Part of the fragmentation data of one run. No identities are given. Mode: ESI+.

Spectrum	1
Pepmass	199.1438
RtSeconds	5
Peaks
157.968: 100
98.971: 71
157.090: 55
158.008: 53
98.957: 35
115.046: 34
157.125: 27
97.035: 21
100.108: 19
129.097: 19
116.943: 18
180.970: 17
139.082: 16
114.026: 15
72.047: 15
140.032: 13
138.995: 11
97.989: 11
113.978: 10
74.096: 10
181.009: 10
138.961: 10
100.069: 9
54.984: 8
57.933: 8
116.064: 7
99.966: 6
158.051: 6
$$$$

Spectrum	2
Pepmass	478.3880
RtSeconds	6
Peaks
88.113: 100
88.077: 31
419.249: 12
395.238: 10
281.049: 10
100.108: 9
401.244: 7
100.117: 6
420.213: 6
393.205: 6
355.063: 5
84.081: 5
395.192: 4
391.272: 4
379.243: 4
197.123: 4
59.066: 4
234.132: 3
207.033: 3
$$$$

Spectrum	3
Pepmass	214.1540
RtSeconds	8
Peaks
197.119: 100
113.029: 53
155.074: 49
127.081: 43
85.037: 23
197.145: 6
131.075: 6
172.100: 4
172.139: 4
172.974: 3
154.969: 3
$$$$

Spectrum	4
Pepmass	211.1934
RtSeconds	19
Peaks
88.108: 100
88.073: 11
$$$$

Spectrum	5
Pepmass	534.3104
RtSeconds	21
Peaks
517.310: 100
112.894: 63
418.660: 41
286.773: 33
302.745: 33
516.176: 24
114.894: 22
133.086: 19
452.084: 17
320.716: 14
402.724: 13
268.831: 13
499.277: 13
244.788: 13
452.756: 12
452.791: 12
517.209: 12
276.908: 12
517.257: 11
147.104: 10
89.061: 10
272.832: 9
324.715: 9
254.846: 9
376.133: 8
103.073: 8
304.739: 8
278.894: 8
$$$$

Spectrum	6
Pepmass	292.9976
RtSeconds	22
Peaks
112.896: 100
136.940: 14
292.998: 9
$$$$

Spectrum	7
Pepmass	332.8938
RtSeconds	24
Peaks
136.940: 100
234.917: 71
332.895: 30
$$$$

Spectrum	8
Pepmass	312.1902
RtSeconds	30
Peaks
295.190: 100
239.129: 64
294.209: 47
100.114: 40
149.025: 38
193.121: 36
221.117: 32
137.060: 32
277.179: 31
277.205: 23
165.055: 22
294.238: 21
161.095: 21
284.084: 18
256.124: 16
252.138: 16
295.155: 16
121.100: 15
83.089: 14
203.109: 11
276.205: 10
277.143: 9
88.112: 9
259.172: 9
249.175: 9
295.216: 8
175.115: 8
209.116: 8
$$$$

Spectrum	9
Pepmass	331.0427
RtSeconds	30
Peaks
331.045: 100
287.056: 34
225.054: 18
269.042: 15
182.066: 14
207.044: 13
183.062: 10
271.046: 9
181.064: 8
251.035: 7
314.149: 6
296.230: 6
227.032: 6
98.985: 6
149.069: 5
209.026: 5
150.029: 5
298.146: 5
195.046: 5
100.114: 5
163.052: 4
124.005: 4
137.040: 4
149.035: 4
91.059: 4
150.090: 4
150.070: 4
149.022: 4
$$$$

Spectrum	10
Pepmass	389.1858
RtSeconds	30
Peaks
389.188: 100
201.047: 21
105.069: 19
106.073: 14
331.048: 10
306.088: 8
291.070: 6
344.983: 5
102.126: 5
225.072: 5
166.075: 5
287.065: 4
302.140: 4
371.251: 4
121.066: 4
209.082: 3
269.055: 3
269.110: 3
100.115: 3
122.065: 2
263.017: 2
372.337: 2
230.203: 2
353.248: 2
329.302: 2
107.075: 2
328.083: 2
251.033: 2
$$$$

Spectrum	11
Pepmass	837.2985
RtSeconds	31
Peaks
425.137: 100
451.133: 84
837.305: 25
426.149: 10
453.165: 6
451.259: 5
$$$$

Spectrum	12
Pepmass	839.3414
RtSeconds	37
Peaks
453.167: 100
425.136: 29
839.338: 17
$$$$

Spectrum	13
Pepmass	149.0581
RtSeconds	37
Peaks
149.060: 100
105.034: 58
77.040: 46
51.026: 6
65.040: 4
121.028: 4
50.018: 3
$$$$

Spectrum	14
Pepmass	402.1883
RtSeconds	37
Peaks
88.113: 100
88.077: 38
402.193: 30
100.112: 3
$$$$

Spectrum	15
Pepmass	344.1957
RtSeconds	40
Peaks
327.078: 100
327.008: 36
344.196: 27
59.063: 16
98.986: 15
85.030: 15
286.143: 14
250.999: 14
174.992: 10
309.243: 8
285.205: 8
215.026: 8
327.208: 7
201.052: 7
291.229: 5
327.253: 5
88.113: 4
241.233: 4
153.070: 4
251.043: 3
$$$$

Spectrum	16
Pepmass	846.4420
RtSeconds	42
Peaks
415.210: 100
432.238: 44
846.440: 35
119.086: 9
281.137: 4
$$$$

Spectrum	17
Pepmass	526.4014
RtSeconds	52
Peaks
526.406: 100
491.373: 69
509.385: 56
473.360: 21
249.185: 19
267.197: 11
455.354: 10
100.112: 7
427.360: 6
230.253: 6
319.268: 6
437.342: 5
381.256: 5
345.242: 5
363.252: 4
343.251: 4
327.228: 4
321.236: 4
508.385: 4
463.375: 4
225.185: 4
445.376: 3
231.172: 3
341.184: 3
317.242: 3
88.113: 3
189.164: 3
361.242: 3
$$$$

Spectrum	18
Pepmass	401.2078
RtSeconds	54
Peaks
401.207: 100
59.062: 64
88.114: 10
100.113: 10
240.131: 6
239.131: 6
296.957: 6
341.093: 5
89.118: 5
88.076: 4
341.190: 3
356.161: 3
334.237: 3
230.247: 2
384.246: 2
341.116: 2
$$$$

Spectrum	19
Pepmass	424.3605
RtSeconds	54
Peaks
325.284: 100
239.150: 66
100.111: 30
308.259: 27
407.338: 21
407.277: 16
226.184: 14
133.084: 13
407.320: 12
389.296: 11
407.303: 9
208.170: 9
239.175: 9
365.133: 8
251.046: 7
389.331: 7
371.295: 7
347.028: 6
166.122: 6
262.971: 6
239.095: 5
220.967: 5
361.305: 4
341.216: 4
337.239: 4
84.081: 4
149.024: 4
325.193: 4
$$$$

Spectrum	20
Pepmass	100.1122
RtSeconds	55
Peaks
55.058: 100
83.088: 69
100.114: 56
53.041: 4
$$$$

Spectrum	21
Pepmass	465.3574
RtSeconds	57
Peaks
465.351: 100
429.336: 48
447.332: 28
447.353: 19
411.323: 14
279.232: 13
383.330: 13
401.356: 10
378.217: 9
337.231: 8
430.087: 7
401.317: 7
331.254: 7
385.305: 7
405.228: 6
123.086: 5
361.265: 5
366.308: 5
333.258: 5
285.196: 5
419.347: 4
401.337: 4
366.219: 4
366.288: 4
365.323: 4
187.146: 4
313.227: 4
291.252: 4
$$$$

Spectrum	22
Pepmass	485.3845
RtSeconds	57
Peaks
432.351: 100
468.376: 92
450.364: 76
404.358: 73
414.348: 51
449.367: 24
468.318: 17
390.345: 12
386.342: 11
467.365: 9
100.113: 9
396.327: 8
431.350: 7
403.342: 6
467.395: 6
413.334: 6
99.089: 6
291.231: 5
281.245: 5
274.255: 5
246.230: 5
403.372: 4
95.089: 4
101.120: 4
121.105: 4
88.113: 4
334.263: 4
318.249: 3
$$$$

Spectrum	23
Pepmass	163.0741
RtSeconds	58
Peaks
105.033: 100
163.075: 80
77.041: 54
103.090: 10
102.969: 7
102.097: 6
51.027: 6
146.090: 4
119.087: 3
$$$$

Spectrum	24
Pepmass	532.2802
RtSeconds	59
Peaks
256.300: 100
532.285: 58
297.145: 14
282.119: 13
100.112: 10
433.174: 9
515.366: 6
149.072: 5
514.390: 5
515.338: 4
515.349: 3
133.089: 3
121.086: 3
$$$$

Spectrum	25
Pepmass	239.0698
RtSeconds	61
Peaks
105.036: 100
197.090: 89
127.051: 83
163.074: 65
155.047: 55
154.092: 54
170.081: 53
110.026: 48
221.159: 43
197.137: 41
197.097: 36
152.069: 34
221.192: 33
84.083: 30
119.083: 20
180.071: 20
84.044: 17
180.967: 15
83.084: 13
85.048: 10
180.975: 10
155.095: 9
128.036: 8
113.037: 8
169.097: 7
87.046: 7
91.053: 3
$$$$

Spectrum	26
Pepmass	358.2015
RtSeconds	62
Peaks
341.092: 100
358.202: 90
313.147: 30
149.022: 15
256.962: 14
91.054: 9
205.086: 8
229.047: 7
281.210: 5
171.084: 4
309.211: 3
$$$$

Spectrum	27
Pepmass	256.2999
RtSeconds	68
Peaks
256.299: 100
60.083: 9
57.073: 5
71.087: 3
58.068: 2
85.102: 2
$$$$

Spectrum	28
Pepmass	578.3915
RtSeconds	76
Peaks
520.338: 100
578.391: 15
184.073: 12
502.327: 6
$$$$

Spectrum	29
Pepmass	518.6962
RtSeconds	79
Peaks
459.247: 100
313.274: 91
146.980: 57
100.113: 36
501.373: 36
184.067: 32
500.388: 28
455.176: 27
497.268: 21
459.276: 20
456.196: 20
256.290: 15
88.113: 9
501.395: 7
483.355: 7
$$$$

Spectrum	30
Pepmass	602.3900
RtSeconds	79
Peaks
544.340: 100
602.393: 13
184.073: 9
526.328: 5
$$$$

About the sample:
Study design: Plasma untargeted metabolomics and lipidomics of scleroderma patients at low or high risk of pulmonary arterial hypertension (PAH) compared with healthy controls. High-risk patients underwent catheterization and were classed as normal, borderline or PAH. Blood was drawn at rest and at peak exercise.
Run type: pooled QC
Method: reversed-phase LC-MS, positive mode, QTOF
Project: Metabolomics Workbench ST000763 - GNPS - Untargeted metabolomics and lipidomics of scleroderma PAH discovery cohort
